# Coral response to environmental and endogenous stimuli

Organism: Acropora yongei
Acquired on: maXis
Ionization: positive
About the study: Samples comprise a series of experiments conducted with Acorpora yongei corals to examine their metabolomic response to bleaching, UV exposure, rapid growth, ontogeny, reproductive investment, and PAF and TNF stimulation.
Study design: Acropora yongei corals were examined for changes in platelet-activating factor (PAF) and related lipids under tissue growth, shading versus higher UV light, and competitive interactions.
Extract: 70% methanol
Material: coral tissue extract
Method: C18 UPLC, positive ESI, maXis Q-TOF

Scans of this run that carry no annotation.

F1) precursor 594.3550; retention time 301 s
major (25-100%): 594.3618 / 132.1016
minor (0-25%): 104.1076 / 184.0676 / 194.1211 / 105.1213 / 140.1464 / 186.0249 / 202.9479 / 254.9174

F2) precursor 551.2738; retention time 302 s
major (25-100%): 549.2645
minor (0-25%): 357.1299 / 115.9664 / 387.2200 / 441.1773 / 265.1350 / 307.1522 / 260.0750 / 419.8554 / 194.0880

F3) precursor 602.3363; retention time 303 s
major (25-100%): 184.0724
minor (0-25%): 104.1059 / 185.0783 / 155.1033 / 419.2697 / 383.2436 / 109.1017 / 147.0813 / 193.1575 / 326.2189

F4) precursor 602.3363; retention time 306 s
major (25-100%): 184.0739
minor (0-25%): 104.1078 / 185.0740 / 602.3325 / 324.9696 / 345.2447 / 583.3161 / 91.0532 / 207.9945 / 181.1286

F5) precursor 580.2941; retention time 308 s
major (25-100%): 521.2237 / 397.2352 / 146.9793 / 522.2325 / 398.2391
minor (0-25%): 395.2189 / 357.2390 / 341.2012 / 158.9684 / 275.0248

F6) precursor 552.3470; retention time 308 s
major (25-100%): 534.3422 / 132.1049 / 552.3497 / 184.0739 / 104.1068 / 549.2665 / 535.3398 / 550.2736 / 306.1602 / 442.2552

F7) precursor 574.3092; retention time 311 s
major (25-100%): 184.0739
minor (0-25%): 448.2023 / 515.2644 / 253.0810 / 516.2817 / 124.9955 / 410.8753 / 267.1216 / 341.8800 / 185.0737

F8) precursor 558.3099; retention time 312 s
major (25-100%): 184.0728 / 104.1062
minor (0-25%): 321.2204 / 426.1916 / 109.1101 / 235.1721 / 249.1077 / 307.1534 / 219.0556 / 423.1542

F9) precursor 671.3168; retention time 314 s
major (25-100%): 354.1237 / 139.0695 / 279.1923 / 585.1898 / 345.1520 / 508.1679 / 518.4797 / 107.9677 / 399.8093 / 596.9468

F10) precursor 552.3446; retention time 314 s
major (25-100%): 104.1077 / 534.3458 / 132.1020 / 535.3384
minor (0-25%): 550.3351 / 297.2077 / 356.8065 / 283.2070 / 194.1129 / 320.1512

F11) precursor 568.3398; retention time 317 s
major (25-100%): 132.1008 / 306.1559 / 361.2096 / 250.1328
minor (0-25%): 440.8638 / 309.1307 / 385.3542 / 389.1365 / 362.2091 / 199.1106

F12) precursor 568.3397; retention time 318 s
major (25-100%): 442.2419
minor (0-25%): 306.1440 / 275.3384 / 356.1339 / 192.1492 / 250.0478 / 387.0986 / 184.0716 / 442.5368 / 414.2468

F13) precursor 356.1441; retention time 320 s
major (25-100%): 275.1219 / 147.0309 / 228.0529 / 293.0536 / 311.0646 / 219.0522 / 194.0952 / 170.9979 / 124.9861 / 156.0345

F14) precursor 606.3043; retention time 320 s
major (25-100%): 423.2497 / 547.2419 / 548.2468
minor (0-25%): 424.2506 / 201.1600 / 226.1487 / 281.1708 / 146.9776 / 549.2510 / 184.0719

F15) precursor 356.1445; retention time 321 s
major (25-100%): 156.0345 / 158.9986 / 228.0606 / 219.0164 / 275.1246 / 313.1500 / 219.0438 / 201.0058 / 200.0450 / 321.0441

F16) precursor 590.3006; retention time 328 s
major (25-100%): 405.2991 / 184.0742 / 406.2993 / 289.2129
minor (0-25%): 468.2531 / 331.2628 / 133.1028 / 332.2558 / 407.3081 / 375.2924

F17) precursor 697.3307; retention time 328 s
major (25-100%): 695.3346 / 359.2160 / 375.2445 / 180.0506 / 107.9677 / 695.2892 / 179.1039 / 144.0703 / 263.1328 / 297.1185

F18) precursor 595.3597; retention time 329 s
major (25-100%): 132.1028 / 468.2580 / 306.1545 / 346.1867 / 234.1316 / 176.0943 / 293.1405 / 469.2632
minor (0-25%): 387.2227 / 104.1060

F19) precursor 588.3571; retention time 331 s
major (25-100%): 184.0728
minor (0-25%): 405.2980 / 104.1068 / 503.2804 / 185.0781 / 570.3436 / 432.8644 / 413.2181 / 404.2860 / 125.0039

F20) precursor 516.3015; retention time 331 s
major (25-100%): 184.0742 / 185.0745
minor (0-25%): 379.1866 / 431.2222 / 228.0560 / 125.0016 / 374.2270 / 246.0981 / 381.2238 / 161.1308

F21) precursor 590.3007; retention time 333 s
major (25-100%): 387.2888 / 184.0722 / 405.3000 / 313.2492
minor (0-25%): 331.2580 / 418.2951 / 406.2979 / 503.2687 / 147.1187 / 199.1504

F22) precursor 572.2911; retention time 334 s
major (25-100%): 387.2883 / 388.2922 / 131.0871
minor (0-25%): 187.1422 / 133.1001 / 145.0996 / 295.2430 / 105.0702 / 129.0643 / 313.2584

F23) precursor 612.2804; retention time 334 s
major (25-100%): 207.9987
minor (0-25%): 507.2583 / 387.2946 / 410.2747 / 109.1059 / 427.2973 / 253.1729 / 371.1730 / 427.1698 / 162.1369

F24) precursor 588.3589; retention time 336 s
major (25-100%): 184.0717 / 387.2867
minor (0-25%): 131.0873 / 185.0716 / 313.2489 / 163.1098 / 405.3011 / 388.2895 / 105.0696 / 403.2733

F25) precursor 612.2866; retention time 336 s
major (25-100%): 207.9987
minor (0-25%): 184.0726 / 508.2448 / 594.2863 / 387.2864 / 388.2979 / 427.2763 / 120.9650 / 507.2421 / 551.2812

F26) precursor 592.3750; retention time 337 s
major (25-100%): 387.2871 / 592.3793 / 184.0712 / 388.2910 / 173.0251 / 295.2395 / 147.1168 / 133.1023 / 135.1144 / 313.2505

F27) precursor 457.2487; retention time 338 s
major (25-100%): 457.2540 / 279.1185 / 293.1308 / 184.0704 / 373.1695
minor (0-25%): 119.0860 / 182.0536 / 241.0588 / 298.8843 / 303.1243

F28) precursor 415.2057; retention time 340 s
major (25-100%): 119.0864
minor (0-25%): 230.0410 / 120.0904 / 107.0844 / 368.1043 / 121.1010 / 317.1280 / 136.9304 / 164.9312 / 105.0675

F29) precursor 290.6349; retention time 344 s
major (25-100%): 184.0743 / 124.9990 / 240.1017 / 112.9924 / 192.9539 / 181.0243 / 162.9427 / 239.9675 / 173.0616 / 222.0907

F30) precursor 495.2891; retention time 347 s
major (25-100%): 184.0724 / 105.0700 / 147.1179
minor (0-25%): 127.0394 / 183.0646 / 93.0685 / 125.0002 / 161.1331 / 121.0996 / 101.0253
